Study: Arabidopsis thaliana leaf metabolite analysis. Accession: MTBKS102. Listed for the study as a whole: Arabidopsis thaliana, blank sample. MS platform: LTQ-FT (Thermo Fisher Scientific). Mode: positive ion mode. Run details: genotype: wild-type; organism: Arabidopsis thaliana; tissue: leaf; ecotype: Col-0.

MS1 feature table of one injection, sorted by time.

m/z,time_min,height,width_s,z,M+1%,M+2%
236.184,14.10,2.1e4,18,-,-,-
540.947,14.10,8.2e3,5,-,-,-
249.206,14.15,1.7e4,9,-,-,-
438.118,14.18,1.1e4,7,-,-,-
811.918,14.19,1.8e4,5,-,-,-
325.140,14.19,9.3e3,7,-,-,-
609.263,14.19,7.4e3,13,-,-,-
376.031,14.19,4.0e3,10,-,-,-
1147.756,14.23,9.0e3,6,-,-,-
1104.705,14.23,7.3e3,7,-,-,-
249.206,14.27,1.6e4,6,-,-,-
311.997,14.27,4.2e3,19,-,-,-
311.995,14.29,2.3e4,11,-,-,-
821.406,14.37,6.5e3,5,-,-,-
379.039,14.38,1.3e4,16,-,-,-
236.184,14.40,1.7e4,12,-,-,-
438.118,14.43,1.6e4,5,-,-,-
380.032,14.47,2.4e4,21,-,-,-
811.920,14.47,1.4e4,10,-,-,-
810.888,14.47,7.4e3,19,-,-,-
611.287,14.49,6.1e3,9,-,-,-
249.206,14.52,1.5e4,21,-,-,-
271.188,14.52,8.1e3,16,-,-,-
810.385,14.57,1.0e4,12,-,-,-
1147.757,14.57,1.0e4,18,-,-,-
378.039,14.57,9.2e3,8,-,-,-
540.612,14.58,1.0e4,8,-,-,-
609.263,14.58,8.3e3,11,-,-,-
249.206,14.74,1.8e4,17,-,-,-
611.286,14.74,8.5e3,7,-,-,-
236.184,14.75,2.1e4,17,-,-,-
377.041,14.75,1.4e4,5,-,-,-
309.004,14.75,1.0e4,9,-,-,-
1104.705,14.77,7.6e3,5,-,-,-
438.118,14.78,7.7e3,6,-,-,-
1123.623,14.83,1.8e4,5,-,-,-
311.995,14.83,1.4e4,6,-,-,-
1126.686,14.92,1.8e4,6,-,-,-
311.995,14.92,1.7e4,7,-,-,-
378.040,14.92,8.7e3,11,-,-,-
810.387,14.92,6.4e3,18,-,-,-
438.117,14.95,1.3e4,10,-,-,-
1119.677,14.97,4.9e3,8,-,-,-
1101.644,15.00,7.2e3,21,-,-,-
1120.729,15.02,1.7e4,5,-,-,-
249.206,15.03,1.3e4,6,-,-,-
311.995,15.11,1.9e4,8,-,-,-
540.613,15.13,9.6e3,11,-,-,-
249.208,15.13,6.4e3,6,-,-,-
385.106,15.16,1.7e4,9,-,-,-
249.206,15.17,1.6e4,25,-,-,-
810.387,15.20,7.1e3,7,-,-,-
309.993,15.22,5.1e3,7,-,-,-
236.184,15.31,2.2e4,5,-,-,-
311.001,15.31,8.3e3,25,-,-,-
249.206,15.33,1.6e4,7,-,-,-
456.073,15.33,5.8e3,16,-,-,-
376.030,15.33,4.5e3,12,-,-,-
1101.643,15.37,6.6e3,17,-,-,-
540.612,15.39,9.4e3,6,-,-,-
310.000,15.48,1.6e4,10,-,-,-
311.995,15.50,2.1e4,5,-,-,-
249.206,15.50,1.6e4,8,-,-,-
307.996,15.50,5.2e3,15,-,-,-
416.118,15.53,1.0e4,5,-,-,-
432.114,15.54,2.6e4,8,-,-,-
437.051,15.56,1.4e4,7,-,-,-
657.082,15.57,2.4e4,6,-,-,-
609.290,15.57,1.5e4,5,-,-,-
309.004,15.57,1.2e4,15,-,-,-
1139.651,15.59,2.5e4,28,-,-,-
467.012,15.59,1.7e4,6,-,-,-
466.004,15.59,1.1e4,7,-,-,-
377.041,15.59,9.9e3,4,-,-,-
607.264,15.59,9.7e3,6,-,-,-
226.071,15.60,1.9e4,6,-,-,-
385.106,15.62,2.2e4,7,-,-,-
311.995,15.66,2.3e4,9,-,-,-
1140.654,15.66,1.6e4,15,-,-,-
236.184,15.68,1.9e4,5,-,-,-
385.096,15.68,4.6e3,6,-,-,-
267.098,15.69,7.3e3,6,-,-,-
226.071,15.71,3.1e4,10,-,-,-
810.386,15.76,9.5e3,32,-,-,-
226.072,15.76,8.2e3,6,-,-,-
611.288,15.76,7.5e3,23,-,-,-
1141.661,15.77,1.1e4,4,-,-,-
223.423,15.79,5.0e3,8,-,-,-
249.206,15.82,1.8e4,25,-,-,-
438.117,15.85,2.2e4,17,-,-,-
811.919,15.86,1.7e4,5,-,-,-
1101.643,15.93,7.7e3,26,-,-,-
610.294,15.94,7.9e3,7,-,-,-
818.412,15.94,7.1e3,6,-,-,-
377.041,15.96,1.2e4,6,-,-,-
236.184,16.04,2.1e4,14,-,-,-
310.000,16.04,1.4e4,8,-,-,-
810.387,16.04,8.1e3,43,-,-,-
235.178,16.05,1.5e4,25,-,-,-
1146.753,16.08,1.4e4,30,1,83,-
378.039,16.11,9.8e3,18,-,-,-
821.406,16.11,5.8e3,5,-,-,-
1139.651,16.14,2.7e4,10,-,-,-
1141.659,16.14,5.9e3,6,-,-,-
1125.630,16.16,4.9e3,11,-,-,-
342.116,16.17,1.3e4,7,-,-,-
249.206,16.19,1.8e4,23,-,-,-
376.041,16.22,1.5e4,17,-,-,-
309.004,16.22,1.3e4,10,-,-,-
1104.707,16.22,9.1e3,27,-,-,-
307.996,16.24,5.7e3,17,-,-,-
342.115,16.24,5.0e3,5,-,-,-
811.920,16.30,1.9e4,6,-,-,-
1102.647,16.30,5.7e3,16,-,-,-
953.430,16.31,1.4e4,15,-,-,-
378.028,16.31,5.9e3,26,-,-,-
376.031,16.31,4.9e3,8,-,-,-
379.038,16.33,1.3e4,4,-,-,-
610.293,16.33,6.3e3,7,-,-,-
1118.670,16.33,6.1e3,6,-,-,-
438.117,16.38,1.2e4,7,-,-,-
236.184,16.39,1.6e4,5,-,-,-
821.405,16.41,7.3e3,4,-,-,-
236.184,16.50,2.4e4,15,-,-,-
810.946,16.50,6.1e3,10,-,-,-
311.997,16.50,5.0e3,8,-,-,-
308.003,16.53,9.3e3,3,-,-,-
1125.723,16.58,9.2e3,19,-,-,-
607.264,16.58,7.5e3,10,-,-,-
1101.641,16.59,8.5e3,14,-,-,-
311.001,16.67,9.1e3,9,-,-,-
311.995,16.69,2.2e4,5,-,-,-
271.188,16.70,1.0e4,16,-,-,-
249.206,16.79,1.6e4,5,-,-,-
308.002,16.82,2.5e4,6,-,-,-
811.919,16.87,2.0e4,17,-,-,-
1124.626,16.87,1.3e4,17,-,-,-
309.004,16.87,1.1e4,14,-,-,-
1101.644,16.87,5.7e3,8,-,-,-
610.295,16.87,5.4e3,6,-,-,-
810.387,16.89,9.1e3,23,2,92,-
611.288,16.89,8.7e3,4,-,-,-
811.919,16.96,1.5e4,5,-,-,-
240.050,16.98,1.7e4,4,-,-,-
240.050,17.02,2.2e4,5,-,-,-
810.887,17.06,9.6e3,5,-,-,-
609.264,17.06,8.2e3,18,-,-,-
378.029,17.06,6.9e3,13,-,-,-
384.115,17.12,2.1e4,7,-,-,-
249.206,17.12,1.6e4,3,-,-,-
378.039,17.15,1.1e4,9,-,-,-
611.287,17.15,8.2e3,23,-,-,-
810.387,17.23,6.3e3,14,-,-,-
236.184,17.24,2.6e4,11,-,-,-
249.206,17.24,1.7e4,16,-,-,-
310.000,17.33,1.1e4,8,-,-,-
1125.627,17.33,8.3e3,17,-,-,-
1101.645,17.41,6.1e3,25,-,-,-
415.121,17.43,6.7e3,12,-,-,-
810.387,17.44,7.6e3,22,-,-,-
437.099,17.47,6.6e3,4,-,-,-
810.888,17.50,5.8e3,9,-,-,-
236.184,17.52,2.8e4,6,-,-,-
311.995,17.52,2.7e4,8,-,-,-
376.031,17.53,5.8e3,35,-,-,-
235.182,17.55,2.3e4,6,-,-,-
249.206,17.57,1.8e4,16,-,-,-
235.178,17.61,1.4e4,5,-,-,-
271.188,17.63,8.5e3,43,-,-,-
236.185,17.66,7.8e3,5,-,-,-
249.206,17.67,1.5e4,10,-,-,-
376.032,17.67,4.6e3,6,-,-,-
311.996,17.69,1.7e4,4,-,-,-
307.996,17.69,5.8e3,8,-,-,-
953.418,17.70,1.3e4,9,-,-,-
432.245,17.73,3.3e4,6,-,-,-
1113.231,17.78,1.2e4,6,-,-,-
379.038,17.80,1.4e4,11,-,-,-
667.739,17.81,2.5e4,10,-,-,-
311.995,17.81,2.4e4,5,-,-,-
834.673,17.81,2.4e4,11,-,-,-
668.542,17.81,1.6e4,14,-,-,-
249.206,17.83,1.5e4,10,-,-,-
556.785,17.84,4.2e4,13,2,35,-
556.618,17.84,3.3e4,7,3,109,-
1112.895,17.84,2.0e4,7,-,-,-
271.188,17.84,1.1e4,20,-,-,-
835.174,17.87,2.3e4,16,-,-,-
557.119,17.89,3.3e4,10,-,-,-
668.341,17.89,2.8e4,14,-,-,-
834.423,17.89,1.8e4,13,2,117,-
309.994,17.89,5.8e3,10,-,-,-
1112.562,17.90,2.1e4,6,-,-,-
1140.655,17.92,1.1e4,12,-,-,-
1124.625,18.07,1.7e4,20,-,-,-
811.918,18.07,1.7e4,22,-,-,-
953.434,18.07,1.3e4,11,-,-,-
1146.753,18.10,1.6e4,48,-,-,-
1101.455,18.10,1.0e4,10,-,-,-
810.837,18.10,6.4e3,4,-,-,-
319.136,18.12,3.5e4,9,-,-,-
314.181,18.13,4.0e4,6,-,-,-
249.206,18.13,1.4e4,6,-,-,-
1147.758,18.15,1.2e4,30,-,-,-
611.287,18.15,9.7e3,16,-,-,-
377.041,18.16,1.5e4,6,-,-,-
376.030,18.18,7.8e3,6,-,-,-
609.264,18.24,1.3e4,18,-,-,-
607.264,18.24,8.4e3,6,-,-,-
380.032,18.26,2.6e4,11,-,-,-
518.050,18.26,1.0e4,7,-,-,-
307.996,18.27,5.4e3,6,-,-,-
746.235,18.32,1.3e4,9,-,-,-
311.995,18.35,2.6e4,5,-,-,-
271.188,18.36,1.4e4,70,-,-,-
502.084,18.39,1.7e4,9,-,-,-
518.050,18.39,1.2e4,6,-,-,-
534.022,18.39,1.1e4,9,-,-,-
497.129,18.41,2.5e4,8,-,-,-
249.206,18.41,1.6e4,3,-,-,-
559.076,18.41,1.1e4,8,-,-,-
607.265,18.43,6.5e3,6,-,-,-
1049.963,18.44,1.5e4,5,-,-,-
540.612,18.44,1.2e4,4,-,-,-
1102.647,18.44,5.7e3,5,-,-,-
249.206,18.50,1.8e4,32,-,-,-
311.997,18.50,7.1e3,6,-,-,-
236.184,18.53,2.2e4,9,-,-,-
810.386,18.53,1.2e4,13,-,-,-
376.042,18.56,1.6e4,28,-,-,-
307.995,18.61,7.1e3,8,-,-,-
810.888,18.63,8.0e3,7,-,-,-
355.114,18.67,1.6e4,10,-,-,-
1125.630,18.70,7.2e3,19,-,-,-
309.993,18.79,6.0e3,26,-,-,-
953.431,18.81,1.4e4,8,-,-,-
1104.706,18.81,1.0e4,8,-,-,-
236.184,18.83,2.7e4,6,-,-,-
609.293,18.83,9.2e3,6,-,-,-
540.612,18.89,1.2e4,12,-,-,-
249.207,18.96,1.3e4,12,-,-,-
810.387,18.99,7.7e3,14,-,-,-
236.184,19.01,2.4e4,5,-,-,-
730.166,19.04,1.3e4,4,-,-,-
715.761,19.07,3.0e4,5,-,-,-
611.287,19.07,1.3e4,15,-,-,-
376.031,19.07,1.0e4,8,-,-,-
894.701,19.09,1.6e4,17,-,-,-
596.802,19.12,2.9e4,11,-,-,-
511.403,19.12,1.6e4,16,-,-,-
894.450,19.13,3.9e4,6,-,-,-
596.134,19.13,3.4e4,13,-,-,-
715.561,19.15,4.2e4,23,-,-,-
715.160,19.15,3.3e4,12,1,71,-
511.259,19.15,2.1e4,12,-,-,-
249.206,19.15,1.6e4,7,-,-,-
894.199,19.16,3.7e4,17,-,-,-
1140.655,19.16,1.2e4,9,-,-,-
715.961,19.18,3.0e4,17,-,-,-
311.995,19.18,1.9e4,6,-,-,-
235.177,19.18,1.6e4,5,-,-,-
235.184,19.18,7.7e3,21,-,-,-
893.949,19.19,3.0e4,17,-,-,-
236.184,19.19,2.3e4,14,-,-,-
511.546,19.19,1.2e4,9,-,-,-
309.004,19.19,9.5e3,7,-,-,-
1191.595,19.21,1.2e4,7,-,-,-
596.479,19.22,6.9e3,7,-,-,-
893.697,19.25,1.6e4,8,-,-,-
236.184,19.27,2.3e4,5,-,-,-
249.206,19.27,1.8e4,6,-,-,-
1101.643,19.27,9.7e3,9,-,-,-
249.206,19.35,1.4e4,11,-,-,-
236.184,19.45,2.7e4,8,-,-,-
249.206,19.47,1.6e4,15,-,-,-
607.265,19.48,9.2e3,6,-,-,-
376.041,19.55,1.8e4,12,-,-,-
540.612,19.56,1.2e4,5,-,-,-
611.288,19.58,8.3e3,22,-,-,-
1140.655,19.59,1.1e4,11,-,-,-
392.149,19.61,1.6e4,8,-,-,-
1147.759,19.61,1.1e4,9,-,-,-
811.919,19.64,1.6e4,16,-,-,-
1102.646,19.68,9.3e3,14,-,-,-
347.131,19.70,1.4e4,10,-,-,-
249.206,19.75,1.9e4,7,-,-,-
379.038,19.76,1.6e4,35,-,-,-
236.184,19.82,2.7e4,5,-,-,-
309.004,19.82,1.3e4,5,-,-,-
810.888,19.82,7.3e3,11,-,-,-
609.264,19.82,6.9e3,19,-,-,-
271.188,19.88,1.1e4,33,-,-,-
311.995,19.90,2.5e4,4,-,-,-
249.206,19.90,2.2e4,16,-,-,-
379.038,19.90,1.6e4,9,-,-,-
1124.740,19.92,6.0e3,7,-,-,-
648.134,19.95,2.0e4,14,-,-,-
236.184,20.01,1.9e4,6,-,-,-
1140.655,20.02,1.1e4,33,-,-,-
540.612,20.04,1.1e4,21,-,-,-
277.166,20.05,3.3e4,6,-,-,-
249.206,20.07,1.5e4,14,-,-,-
311.995,20.10,2.2e4,9,-,-,-
309.004,20.11,1.3e4,6,-,-,-
311.995,20.18,2.4e4,9,-,-,-
611.287,20.19,9.3e3,10,-,-,-
811.919,20.21,1.6e4,16,-,-,-
609.291,20.22,1.7e4,7,-,-,-
1104.705,20.22,1.0e4,17,-,-,-
810.387,20.28,8.9e3,8,-,-,-
236.184,20.30,2.2e4,18,-,-,-
609.264,20.30,8.6e3,11,-,-,-
412.737,20.33,2.7e4,5,-,-,-
412.486,20.33,2.6e4,6,-,-,-
549.646,20.33,2.6e4,6,-,-,-
236.184,20.35,1.9e4,4,-,-,-
249.206,20.35,1.8e4,28,-,-,-
823.965,20.35,1.6e4,4,-,-,-
1118.668,20.36,9.5e3,8,-,-,-
377.041,20.38,1.7e4,14,-,-,-
379.038,20.38,1.3e4,8,-,-,-
309.004,20.39,9.7e3,12,-,-,-
1101.644,20.41,9.1e3,29,-,-,-
309.993,20.41,7.4e3,14,-,-,-
271.188,20.44,1.4e4,10,-,-,-
1146.753,20.45,2.2e4,7,-,-,-
236.184,20.47,2.7e4,5,-,-,-
311.995,20.47,2.5e4,6,-,-,-
1125.633,20.48,2.3e4,6,-,-,-
1123.491,20.48,1.7e4,6,-,-,-
609.291,20.48,1.0e4,9,-,-,-
1140.651,20.50,2.1e4,6,-,-,-
249.206,20.56,1.6e4,6,-,-,-
810.888,20.56,1.3e4,5,-,-,-
1119.675,20.56,6.1e3,14,-,-,-
810.387,20.67,8.2e3,30,-,-,-
430.245,20.71,1.9e4,4,-,-,-
249.206,20.71,1.8e4,8,-,-,-
236.184,20.74,2.5e4,9,-,-,-
1139.650,20.74,1.8e4,8,-,-,-
609.263,20.76,6.8e3,25,-,-,-
311.995,20.84,2.6e4,11,-,-,-
311.001,20.84,1.5e4,6,-,-,-
1102.648,20.84,5.3e3,6,-,-,-
378.036,20.88,3.6e4,4,-,-,-
249.206,20.91,1.8e4,27,-,-,-
1104.707,20.91,7.6e3,7,-,-,-
1118.669,20.91,6.6e3,9,-,-,-
309.993,20.96,9.0e3,6,-,-,-
360.165,20.99,1.4e4,5,-,-,-
365.121,20.99,1.1e4,6,-,-,-
1120.729,21.02,2.3e4,10,-,-,-
271.188,21.04,1.3e4,34,-,-,-
309.993,21.10,6.8e3,11,-,-,-
236.184,21.11,2.7e4,11,-,-,-
610.297,21.14,8.7e3,7,-,-,-
236.184,21.20,2.4e4,19,-,-,-
1139.652,21.22,1.9e4,13,1,49,-
953.435,21.22,1.4e4,11,-,-,-
1101.642,21.22,1.1e4,24,-,-,-
1146.754,21.25,2.8e4,9,1,66,-
309.999,21.27,2.3e4,15,-,-,-
1102.644,21.28,9.7e3,7,-,-,-
811.919,21.30,1.8e4,17,-,-,-
1104.706,21.31,9.4e3,9,-,-,-
810.387,21.39,1.0e4,14,-,-,-
309.994,21.43,6.1e3,7,-,-,-
561.194,21.46,1.7e4,6,-,-,-
378.040,21.46,9.7e3,7,-,-,-
556.239,21.48,3.0e4,7,-,-,-
540.612,21.48,1.2e4,7,3,87,-
609.264,21.57,9.3e3,39,-,-,-
311.995,21.66,1.7e4,9,-,-,-
1139.652,21.68,1.6e4,17,1,88,-
249.206,21.71,1.8e4,9,-,-,-
307.995,21.71,6.0e3,10,-,-,-
1146.754,21.72,2.2e4,17,-,-,-
310.000,21.76,2.0e4,7,-,-,-
1125.632,21.76,1.0e4,29,-,-,-
607.264,21.77,7.1e3,5,-,-,-
548.038,21.83,3.0e4,14,-,-,-
1147.759,21.83,1.9e4,5,-,-,-
1042.153,21.85,1.9e4,6,-,-,-
953.425,21.85,1.8e4,10,-,-,-
252.107,21.85,1.0e4,7,-,-,-
1010.216,21.86,2.4e4,8,-,-,-
1104.708,21.86,1.8e4,5,-,-,-
1056.972,21.88,3.9e4,13,2,158,-
436.143,21.88,3.3e4,12,-,-,-
516.108,21.88,1.5e4,12,-,-,-
532.073,21.88,9.7e3,11,-,-,-
1040.139,21.89,2.3e4,7,-,-,-
1057.973,21.92,2.3e4,14,-,-,-
235.186,21.92,8.1e3,11,-,-,-
1047.158,21.94,2.2e4,11,-,-,-
573.091,21.94,1.9e4,7,-,-,-
309.004,21.94,1.3e4,14,-,-,-
1101.644,21.94,1.2e4,12,-,-,-
1102.334,21.94,1.0e4,5,-,-,-
1011.189,21.95,2.3e4,7,-,-,-
